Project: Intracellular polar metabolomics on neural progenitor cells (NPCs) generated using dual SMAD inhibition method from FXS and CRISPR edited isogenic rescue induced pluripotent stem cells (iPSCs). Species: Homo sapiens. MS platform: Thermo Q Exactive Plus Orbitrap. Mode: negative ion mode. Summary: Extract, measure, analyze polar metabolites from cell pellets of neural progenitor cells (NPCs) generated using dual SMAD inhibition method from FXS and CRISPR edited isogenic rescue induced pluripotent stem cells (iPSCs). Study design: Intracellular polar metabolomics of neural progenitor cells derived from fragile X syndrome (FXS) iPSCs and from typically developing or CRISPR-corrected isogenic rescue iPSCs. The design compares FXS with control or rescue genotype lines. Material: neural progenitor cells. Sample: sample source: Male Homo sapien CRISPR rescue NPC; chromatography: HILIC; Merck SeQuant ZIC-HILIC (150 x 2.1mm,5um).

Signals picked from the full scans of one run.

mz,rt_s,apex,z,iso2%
195.051,403,7.3e4,-,-
130.929,403,6.6e4,-,-
128.009,404,2.1e5,-,-
203.013,404,8.6e4,-,-
151.060,406,2.6e5,-,-
355.033,406,8.1e4,1,-
149.993,406,7.0e4,-,-
383.123,407,9.9e4,1,-
156.066,407,7.1e4,-,-
354.032,407,4.7e5,-,-
202.048,408,1.6e5,-,-
391.155,408,9.0e4,-,-
133.991,408,8.8e4,-,-
163.039,408,8.6e4,-,-
195.905,408,7.9e4,-,-
432.009,408,7.2e4,1,-
96.983,410,2.3e5,-,-
140.071,411,1.9e5,-,-
89.013,411,1.7e5,-,-
211.073,411,1.5e5,-,-
185.046,411,1.1e5,-,-
103.002,411,1.1e5,-,-
188.093,411,9.0e4,-,-
143.070,411,8.6e4,-,-
217.072,411,8.1e4,-,-
136.014,411,7.3e4,-,-
180.077,411,7.3e4,-,-
121.003,411,7.2e4,-,-
139.003,411,6.7e4,-,-
198.078,413,3.8e5,-,-
172.062,413,3.7e5,-,-
160.051,413,2.8e5,-,-
183.067,413,2.1e5,-,-
212.094,413,2.1e5,-,-
119.060,413,2.0e5,-,-
191.057,413,1.6e5,-,-
156.056,413,1.5e5,-,-
158.035,413,1.4e5,-,-
203.093,413,1.4e5,-,-
191.093,413,1.4e5,-,-
